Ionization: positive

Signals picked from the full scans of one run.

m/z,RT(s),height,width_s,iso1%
712.489,2046,1.3e4,27,-
469.339,2046,1.3e4,9,-
380.039,2048,1.6e4,24,-
304.635,2048,1.4e4,11,-
188.019,2050,2.0e4,40,-
559.865,2052,9.4e3,24,-
304.645,2054,8.7e3,48,-
540.603,2056,9.3e3,18,-
379.043,2056,9.1e3,15,-
381.035,2059,3.1e4,24,-
224.185,2059,1.5e4,20,-
727.363,2061,5.4e4,231,-
470.357,2061,3.3e4,28,-
610.296,2061,1.4e4,20,-
695.464,2061,1.1e4,11,-
811.439,2061,9.0e3,35,-
189.018,2063,1.3e4,18,-
844.457,2063,1.2e4,18,-
671.464,2063,1.2e4,75,-
239.212,2063,9.0e3,11,-
378.017,2065,9.9e3,46,-
308.000,2067,1.6e4,26,-
1120.653,2067,9.8e3,41,-
493.117,2068,1.8e4,72,-
559.363,2068,1.3e4,129,-
405.196,2068,1.2e4,22,-
241.074,2068,1.1e4,24,-
726.325,2070,2.2e4,146,42
728.366,2070,1.3e4,54,-
223.486,2070,1.0e4,35,-
853.563,2070,9.8e3,15,-
377.046,2070,9.5e3,11,-
377.038,2072,2.3e4,791,-
540.927,2072,1.2e4,26,-
381.035,2074,3.1e4,15,-
836.536,2074,1.4e4,31,-
382.029,2076,2.5e4,26,-
812.418,2076,1.4e4,70,-
693.448,2076,1.3e4,17,-
117.590,2076,9.3e3,35,-
810.900,2078,5.4e4,90,-
249.206,2078,1.5e4,57,-
612.289,2080,1.2e4,40,-
224.185,2083,1.7e4,19,-
607.264,2085,3.4e4,267,-
851.547,2085,2.0e4,47,-
641.270,2085,1.7e4,117,-
304.636,2085,1.0e4,71,-
405.200,2085,9.4e3,30,-
304.646,2085,9.3e3,51,-
188.016,2087,2.4e4,33,-
309.997,2087,1.7e4,17,-
228.196,2089,3.1e4,13,-
381.035,2089,2.5e4,8,-
189.017,2089,1.2e4,39,-
266.232,2091,4.7e4,37,-
198.185,2091,1.0e4,45,-
266.227,2091,8.9e3,51,-
811.439,2091,8.8e3,22,-
188.020,2093,1.8e4,8,-
726.377,2093,1.0e4,22,-
1119.766,2093,1.0e4,50,-
597.487,2093,8.8e3,22,-
117.590,2094,1.2e4,24,-
726.345,2096,1.1e4,17,-
382.029,2098,2.7e4,15,-
405.447,2100,9.2e3,181,-
318.300,2104,5.4e4,7,-
304.641,2106,2.3e4,606,-
703.510,2106,1.4e4,98,-
853.566,2106,9.2e3,7,-
609.302,2108,2.8e4,818,-
729.526,2108,1.2e4,26,-
241.074,2108,1.0e4,45,-
308.000,2109,1.9e4,19,-
852.561,2111,1.6e4,112,-
726.389,2111,9.7e3,55,-
1118.647,2113,2.5e4,195,-
309.997,2113,1.5e4,22,-
712.489,2113,1.1e4,34,-
380.039,2115,1.4e4,11,-
709.467,2117,1.6e4,11,-
198.185,2117,1.3e4,13,-
612.288,2117,1.0e4,25,-
611.263,2117,8.8e3,11,-
117.589,2119,1.3e4,22,-
1102.620,2119,9.3e3,86,-
626.279,2119,8.9e3,19,-
381.035,2121,3.8e4,13,-
470.357,2121,3.8e4,64,-
811.919,2121,3.0e4,28,-
315.093,2121,1.8e4,13,-
188.021,2121,9.8e3,25,-
545.943,2124,1.2e4,17,-
1120.658,2124,9.0e3,50,-
382.029,2126,3.1e4,13,-
811.402,2126,2.9e4,19,-
189.018,2126,1.5e4,69,-
812.418,2126,1.2e4,31,-
309.997,2130,1.5e4,25,-
819.414,2130,8.8e3,12,-
188.016,2132,2.1e4,27,-
610.273,2132,1.9e4,37,-
540.621,2132,1.1e4,21,-
308.000,2134,2.3e4,21,-
1119.767,2136,1.0e4,44,-
725.494,2138,1.8e4,104,-
1146.753,2138,1.3e4,60,-
117.589,2138,1.2e4,29,-
1132.738,2140,2.6e4,201,-
304.634,2140,1.7e4,121,-
382.029,2142,2.5e4,10,-
188.017,2142,2.4e4,19,-
315.093,2142,1.8e4,21,-
189.015,2142,1.4e4,59,-
224.185,2142,1.4e4,48,-
378.040,2144,5.2e4,23,-
573.487,2144,1.5e4,34,-
697.479,2144,1.2e4,54,-
540.604,2144,1.2e4,42,-
266.232,2146,4.2e4,42,-
308.000,2146,2.4e4,16,-
745.501,2148,1.2e4,75,-
379.029,2150,1.5e4,38,-
379.043,2150,1.1e4,12,-
726.346,2151,1.5e4,14,-
382.029,2153,2.7e4,14,-
249.206,2153,2.2e4,12,-
380.037,2153,1.9e4,18,-
189.015,2153,1.7e4,56,-
315.092,2153,1.3e4,12,-
540.594,2153,1.2e4,23,-
381.035,2155,3.7e4,43,-
677.374,2155,2.1e4,10,-
608.267,2155,1.2e4,56,-
727.328,2155,1.0e4,25,-
309.997,2157,2.1e4,50,-
843.454,2157,1.3e4,27,-
188.021,2157,1.1e4,23,-
595.470,2157,9.0e3,19,-
640.286,2159,1.4e4,44,-
1124.724,2159,1.1e4,73,-
267.236,2159,9.8e3,16,-
728.365,2161,1.0e4,21,-
324.207,2161,9.0e3,17,-
382.029,2163,2.3e4,12,-
726.377,2163,1.2e4,17,-
727.510,2167,2.8e4,35,-
188.019,2167,2.2e4,39,-
188.017,2167,2.1e4,29,-
1104.706,2167,1.5e4,67,-
1101.617,2167,1.4e4,30,-
574.490,2167,1.1e4,59,-
449.265,2167,1.1e4,12,-
308.000,2169,2.6e4,19,-
597.487,2169,1.8e4,64,-
188.021,2171,2.1e4,23,-
1133.741,2171,1.9e4,37,54
833.473,2171,1.4e4,85,-
224.185,2171,1.2e4,12,-
1118.764,2171,1.2e4,25,-
850.495,2171,9.1e3,31,-
315.093,2173,2.0e4,12,-
835.519,2173,1.6e4,69,-
626.279,2173,1.1e4,58,-
389.111,2173,9.9e3,16,-
249.206,2175,3.2e4,23,-
188.016,2175,2.1e4,61,-
811.903,2175,1.3e4,25,-
812.420,2177,1.3e4,35,-
726.473,2177,1.3e4,6,-
541.281,2179,3.5e4,92,-
142.097,2179,1.1e4,43,-
381.029,2179,8.8e3,11,-
818.411,2181,2.8e4,36,-
625.275,2181,2.8e4,271,-
267.235,2181,2.7e4,11,-
382.029,2181,2.7e4,25,-
378.043,2181,2.7e4,19,-
551.853,2181,2.3e4,23,-
343.266,2181,8.6e3,13,-
271.188,2182,2.0e4,15,-
573.487,2182,1.8e4,49,-
198.185,2182,9.1e3,13,-
728.522,2184,2.4e4,131,-
469.339,2184,1.0e4,34,-
762.211,2186,5.6e4,12,-
995.453,2186,3.5e4,12,69
685.450,2186,1.1e4,90,-
405.196,2186,1.1e4,119,-
504.259,2188,5.8e4,14,41
266.231,2188,4.7e4,19,-
790.380,2188,3.8e4,7,-
764.208,2188,3.6e4,11,-
418.222,2188,2.9e4,7,-
621.353,2188,2.8e4,11,-
693.448,2188,1.4e4,106,-
280.248,2188,1.2e4,15,-
266.228,2190,2.9e4,16,-
612.288,2190,1.3e4,16,-
387.170,2190,1.3e4,9,-
540.604,2191,1.7e4,22,-
711.484,2191,1.4e4,22,-
709.467,2191,1.3e4,32,-
126.542,2193,5.4e4,15,-
267.236,2193,3.6e4,14,-
639.258,2193,3.5e4,8,-
1126.684,2193,2.3e4,11,-
253.092,2195,2.9e4,11,-
126.541,2195,2.2e4,13,-
189.018,2195,1.4e4,46,-
378.039,2196,5.6e4,24,-
476.277,2196,4.7e4,11,-
117.590,2196,1.5e4,20,-
495.113,2198,2.0e4,37,-
252.579,2198,1.9e4,8,-
126.543,2200,4.9e4,11,-
252.583,2200,4.2e4,7,-
1085.596,2200,4.2e4,11,-
937.560,2200,3.5e4,11,-
127.043,2200,3.1e4,15,-
223.494,2200,2.8e4,16,-
252.578,2200,2.5e4,7,-
610.210,2200,2.3e4,18,-
707.431,2200,1.9e4,10,-
1495.788,2201,4.6e4,16,-
1124.604,2201,2.7e4,21,-
308.000,2201,2.4e4,29,-
1123.718,2201,2.2e4,20,-
127.045,2201,2.0e4,10,-
379.029,2201,1.9e4,26,-
811.920,2203,3.7e4,135,-
609.270,2204,5.6e4,52,35
726.345,2204,2.1e4,16,-
304.634,2204,1.8e4,184,-
561.842,2204,1.5e4,41,-
726.326,2206,2.6e4,19,-
405.196,2211,1.2e4,63,-
710.470,2212,1.4e4,10,-
541.281,2214,4.2e4,50,-
609.291,2216,4.7e4,145,-
470.357,2216,3.1e4,67,-
382.029,2216,2.8e4,36,-
551.853,2216,2.5e4,8,-
189.018,2216,1.5e4,46,-
379.043,2216,1.1e4,16,-
224.185,2216,1.0e4,10,-
380.039,2217,1.6e4,7,-
709.466,2217,1.4e4,49,-
236.179,2217,1.3e4,16,-
518.307,2217,1.2e4,9,-
540.928,2217,1.1e4,60,-
198.185,2217,9.8e3,11,-
810.398,2219,5.3e4,15,-
685.495,2219,9.1e3,24,-
249.206,2223,2.3e4,27,-
343.266,2223,9.3e3,17,-
546.277,2225,9.2e3,13,-
476.275,2226,3.5e4,5,-
818.913,2226,1.9e4,43,-
469.339,2226,8.8e3,28,-
612.208,2228,2.3e4,125,-
843.454,2228,1.2e4,15,-
338.341,2228,1.0e4,28,-
267.236,2230,1.1e4,27,-
476.262,2230,1.0e4,9,-
711.483,2232,1.4e4,11,-
304.646,2232,1.1e4,28,-
628.194,2232,8.9e3,13,-
559.342,2234,9.2e3,53,-
382.029,2236,2.7e4,12,-
198.185,2236,9.1e3,8,-
380.028,2238,2.6e4,21,-
188.019,2238,2.2e4,19,-
254.089,2238,1.4e4,16,-
1146.752,2238,1.1e4,23,103
640.286,2238,9.7e3,15,-
381.035,2240,4.0e4,26,-
610.296,2240,1.7e4,14,-
810.454,2240,9.6e3,91,-
308.000,2242,2.3e4,33,-
338.341,2242,1.7e4,23,-
315.093,2244,1.3e4,15,-
546.278,2244,1.1e4,10,-
188.016,2249,2.3e4,25,-
249.206,2249,1.7e4,17,-
728.366,2249,1.2e4,67,-
696.468,2249,1.1e4,23,-
1134.745,2249,1.0e4,19,-
559.864,2253,1.0e4,49,-
599.504,2253,8.9e3,31,-
405.208,2255,1.0e4,8,-
309.997,2257,1.8e4,37,-
224.185,2259,1.2e4,45,-
117.589,2259,1.1e4,27,-
540.938,2259,8.9e3,19,-
709.496,2261,1.4e4,42,41
379.029,2261,1.4e4,27,-
710.469,2261,9.4e3,21,-
608.267,2263,1.2e4,33,-
381.035,2264,3.3e4,25,-
308.000,2264,2.2e4,25,-
746.505,2264,9.5e3,14,-
545.943,2266,1.4e4,44,-
712.488,2268,1.5e4,17,-
189.015,2268,1.4e4,65,-
726.493,2268,1.2e4,14,-
541.281,2270,3.2e4,58,-
711.483,2270,1.5e4,29,-
117.589,2270,1.1e4,27,-
378.018,2270,8.9e3,27,-
711.513,2270,8.6e3,47,-
188.019,2272,2.2e4,16,-
315.093,2272,1.4e4,31,-
470.357,2274,2.9e4,18,-
382.029,2274,2.8e4,64,-
249.206,2274,2.1e4,20,-
376.021,2274,1.2e4,48,-
254.089,2274,1.1e4,23,-
304.643,2278,1.8e4,27,-
697.480,2278,1.3e4,53,-
463.130,2278,1.2e4,22,-
612.289,2278,1.1e4,47,-
1102.620,2278,1.1e4,48,-
224.185,2278,8.6e3,25,-
811.402,2280,2.2e4,17,-
811.375,2280,2.1e4,280,-
308.000,2280,1.9e4,16,-
1317.751,2280,1.4e4,23,-
188.021,2280,1.1e4,16,-
405.447,2280,9.8e3,37,-
713.502,2282,1.2e4,67,-
696.468,2282,9.8e3,15,-
117.589,2284,1.3e4,51,-
716.522,2284,1.1e4,17,-
559.363,2286,1.2e4,69,-
843.454,2286,1.2e4,50,-
610.211,2286,1.1e4,33,-
810.956,2286,9.8e3,29,-
315.092,2288,1.5e4,17,-
189.015,2288,1.3e4,33,-
850.544,2290,5.0e4,348,-
338.341,2290,2.8e4,31,-
376.021,2290,1.0e4,41,-
304.646,2290,9.4e3,19,-
746.505,2290,9.1e3,10,-
188.019,2292,2.3e4,41,-
189.018,2292,1.4e4,39,-
599.409,2292,1.4e4,14,-
810.938,2292,1.3e4,17,-
852.545,2292,1.1e4,12,-
1101.632,2294,1.1e4,15,-
626.279,2294,1.0e4,10,-
223.496,2294,9.9e3,17,-
377.047,2296,1.0e4,19,-
198.185,2296,9.8e3,35,-
1218.776,2298,1.7e4,12,-
189.015,2298,1.4e4,27,-
224.185,2298,1.1e4,16,-
712.488,2300,1.4e4,10,-
308.000,2302,1.9e4,21,-
1121.731,2302,1.8e4,58,-
189.018,2302,1.5e4,54,-
834.543,2302,9.0e3,19,-
266.232,2303,4.6e4,43,-
833.500,2303,2.0e4,35,-
449.266,2303,1.7e4,33,-
713.501,2303,1.5e4,21,-
709.466,2303,1.5e4,21,-
327.271,2303,1.1e4,35,-
540.928,2303,1.0e4,45,-
359.261,2303,9.1e3,25,-
1120.648,2303,8.8e3,27,-
607.265,2305,3.8e4,166,-
834.476,2305,1.1e4,64,-
559.864,2305,9.8e3,43,-
696.468,2307,1.3e4,19,-
850.525,2307,1.1e4,25,-
728.510,2307,9.9e3,21,-
711.525,2307,9.8e3,14,-
189.020,2307,9.6e3,27,-
188.016,2309,2.3e4,41,-
249.206,2309,1.7e4,15,-
672.468,2311,8.8e3,19,-
470.357,2313,3.0e4,113,-
615.404,2313,1.1e4,16,-
610.306,2313,9.1e3,149,-
707.481,2313,9.0e3,72,-
728.366,2315,1.8e4,12,-
309.997,2317,1.9e4,64,-
315.093,2317,1.4e4,27,-
1102.769,2317,9.2e3,14,-
188.019,2319,2.2e4,39,-
726.345,2319,1.1e4,43,-
540.604,2321,1.5e4,14,-
835.490,2323,9.4e3,22,-
308.000,2325,2.3e4,47,-
833.472,2325,2.0e4,189,-
189.015,2325,1.6e4,18,-
640.286,2325,1.3e4,25,-
